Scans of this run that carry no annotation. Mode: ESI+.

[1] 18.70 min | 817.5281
[353.266,7]
[374.302,2]
[490.343,1]
[815.506,1]
[815.548,10]
[817.527,100]

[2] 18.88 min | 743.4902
[741.455,1]
[743.489,100]

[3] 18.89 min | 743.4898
[743.490,100]

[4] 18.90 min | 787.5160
[507.277,1]
[787.515,100]

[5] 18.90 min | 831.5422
[551.302,1]
[623.323,1]
[831.541,100]

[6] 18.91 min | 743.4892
[463.251,1]
[743.490,100]

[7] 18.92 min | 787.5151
[507.276,1]
[579.297,1]
[787.516,100]

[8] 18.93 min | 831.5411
[551.302,1]
[623.324,1]
[831.542,100]

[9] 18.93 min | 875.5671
[595.329,1]
[667.350,1]
[875.569,100]

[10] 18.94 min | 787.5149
[507.277,1]
[579.297,1]
[787.516,100]

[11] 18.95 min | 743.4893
[743.489,100]
[743.865,1]

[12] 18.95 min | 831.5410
[551.303,1]
[623.324,1]
[831.543,100]

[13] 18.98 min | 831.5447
[551.302,1]
[831.542,100]

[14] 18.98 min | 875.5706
[595.329,1]
[667.350,1]
[873.551,1]
[875.569,100]

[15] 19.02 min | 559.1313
[556.848,2]
[557.347,11]
[559.131,100]

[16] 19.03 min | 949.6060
[947.620,2]
[949.604,100]

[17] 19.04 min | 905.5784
[837.552,1]
[903.591,2]
[905.579,100]

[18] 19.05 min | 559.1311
[172.096,3]
[199.132,4]
[557.347,37]
[559.130,100]

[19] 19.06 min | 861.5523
[269.247,1]
[793.528,1]
[858.561,1]
[859.564,3]
[861.553,100]

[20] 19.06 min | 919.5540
[271.151,9]
[272.123,8]
[285.131,8]
[329.157,8]
[369.187,7]
[373.184,7]
[413.213,9]
[457.240,9]
[589.317,6]
[661.339,8]
[689.367,6]
[761.428,89]
[762.430,34]
[763.433,12]
[777.421,100]
[778.427,41]
[779.426,8]
[917.541,10]
[917.582,15]

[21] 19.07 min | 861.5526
[269.248,1]
[793.527,1]
[859.565,2]
[861.552,100]

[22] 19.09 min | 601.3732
[199.133,4]
[307.264,1]
[325.273,1]
[599.359,1]
[601.373,100]

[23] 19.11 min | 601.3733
[199.133,2]
[307.263,1]
[325.272,2]
[599.365,1]
[599.863,1]
[601.372,100]

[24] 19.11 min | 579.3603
[199.132,2]
[307.263,2]
[325.274,1]
[579.360,100]

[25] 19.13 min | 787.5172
[507.274,1]
[787.516,100]

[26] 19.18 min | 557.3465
[199.133,1]
[307.263,1]
[557.347,100]

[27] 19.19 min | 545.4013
[124.086,3]
[307.265,2]
[543.332,9]
[543.834,7]
[545.402,100]

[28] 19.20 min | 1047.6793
[749.427,2]
[750.431,1]
[875.567,1]
[876.573,1]
[1045.656,1]
[1047.677,100]

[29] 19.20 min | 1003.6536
[307.263,1]
[705.402,1]
[1001.633,1]
[1003.651,100]

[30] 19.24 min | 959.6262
[199.132,1]
[661.373,1]
[957.557,1]
[957.596,1]
[959.625,100]

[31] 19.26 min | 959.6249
[199.132,1]
[661.373,1]
[957.603,1]
[959.625,100]

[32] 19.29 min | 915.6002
[376.319,1]
[913.551,1]
[915.600,100]

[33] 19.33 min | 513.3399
[275.110,5]
[376.319,2]
[471.344,7]
[472.348,2]
[513.339,100]

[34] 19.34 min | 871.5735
[376.319,1]
[869.532,1]
[871.573,100]

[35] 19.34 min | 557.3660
[301.212,2]
[319.136,4]
[555.382,2]
[555.845,1]
[557.364,100]

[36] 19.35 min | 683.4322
[376.319,4]
[604.342,3]
[612.343,3]
[680.916,3]
[681.418,5]
[681.914,5]
[683.432,100]

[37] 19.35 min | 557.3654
[261.131,1]
[301.211,6]
[302.215,1]
[319.137,4]
[555.325,1]
[555.385,2]
[557.365,100]

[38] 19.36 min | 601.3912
[215.128,2]
[250.179,1]
[301.212,1]
[363.163,1]
[374.302,1]
[543.383,1]
[599.366,2]
[599.863,2]
[601.391,100]

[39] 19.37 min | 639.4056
[283.263,4]
[309.280,2]
[560.316,3]
[568.314,3]
[636.880,2]
[637.389,5]
[637.886,3]
[639.406,100]

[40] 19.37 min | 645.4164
[215.128,1]
[301.212,2]
[587.414,2]
[643.402,3]
[643.901,3]
[645.415,100]

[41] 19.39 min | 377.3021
[69.070,3]
[71.085,3]
[81.069,4]
[83.086,3]
[85.101,3]
[93.070,5]
[95.086,5]
[105.070,5]
[109.101,4]
[119.086,3]
[121.101,3]
[133.100,2]
[135.116,3]
[147.117,3]
[149.133,3]
[161.132,4]
[175.148,3]
[221.153,5]
[249.185,3]
[301.289,4]
[361.310,8]
[377.302,100]

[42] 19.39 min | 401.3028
[95.086,2]
[109.101,2]
[358.307,1]
[399.284,23]
[401.302,100]

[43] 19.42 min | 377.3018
[221.153,3]
[361.309,4]
[375.270,3]
[377.302,100]

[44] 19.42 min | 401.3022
[67.054,5]
[131.962,6]
[358.307,8]
[361.253,6]
[399.284,35]
[399.322,7]
[401.302,100]

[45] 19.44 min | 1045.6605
[765.421,2]
[766.426,1]
[857.557,2]
[858.561,1]
[1043.640,2]
[1045.661,100]

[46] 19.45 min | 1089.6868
[621.343,1]
[765.420,1]
[809.447,4]
[810.447,1]
[901.581,3]
[902.586,1]
[1087.679,3]
[1089.687,100]

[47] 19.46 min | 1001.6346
[721.396,1]
[813.529,1]
[999.620,2]
[1001.635,100]

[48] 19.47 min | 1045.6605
[437.183,1]
[765.421,2]
[857.557,2]
[1043.648,3]
[1045.659,100]

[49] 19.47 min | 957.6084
[677.373,1]
[954.603,1]
[955.597,3]
[957.609,100]

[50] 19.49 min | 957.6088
[749.391,1]
[954.598,1]
[955.604,4]
[957.610,100]

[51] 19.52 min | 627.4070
[305.157,1]
[363.162,1]
[569.401,1]
[625.384,2]
[625.886,2]
[627.407,100]

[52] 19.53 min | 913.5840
[777.497,1]
[910.577,3]
[911.581,8]
[913.585,100]

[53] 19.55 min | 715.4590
[393.209,1]
[657.453,2]
[658.459,1]
[713.439,1]
[713.476,1]
[713.932,1]
[715.459,100]

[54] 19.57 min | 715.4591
[375.199,1]
[657.451,1]
[658.455,1]
[713.434,1]
[713.474,1]
[715.458,100]

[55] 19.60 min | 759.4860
[215.126,1]
[307.263,1]
[309.278,1]
[459.344,1]
[701.479,1]
[702.484,1]
[757.467,1]
[757.502,1]
[759.485,100]

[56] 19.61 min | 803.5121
[339.288,1]
[367.282,1]
[463.251,1]
[745.505,2]
[746.511,1]
[801.486,1]
[803.511,100]

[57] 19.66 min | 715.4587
[69.070,1]
[71.085,1]
[83.085,1]
[199.170,1]
[303.304,1]
[321.315,2]
[322.318,1]
[339.327,1]
[367.282,1]
[713.440,1]
[715.459,100]

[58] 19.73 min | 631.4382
[631.439,100]
[631.786,2]

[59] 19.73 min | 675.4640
[419.225,1]
[675.465,100]

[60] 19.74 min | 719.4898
[463.251,1]
[719.492,100]

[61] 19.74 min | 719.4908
[463.251,1]
[719.492,100]

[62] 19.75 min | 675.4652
[419.224,1]
[675.465,100]

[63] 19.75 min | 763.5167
[507.277,1]
[763.517,100]

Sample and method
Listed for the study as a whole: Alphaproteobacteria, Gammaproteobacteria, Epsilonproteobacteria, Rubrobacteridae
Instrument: maXis
Preparation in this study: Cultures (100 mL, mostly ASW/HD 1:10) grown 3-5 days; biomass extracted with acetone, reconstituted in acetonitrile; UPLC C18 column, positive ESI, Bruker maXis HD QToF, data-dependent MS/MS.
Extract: acetone extract of biomass
Material: bacterial cells
Method: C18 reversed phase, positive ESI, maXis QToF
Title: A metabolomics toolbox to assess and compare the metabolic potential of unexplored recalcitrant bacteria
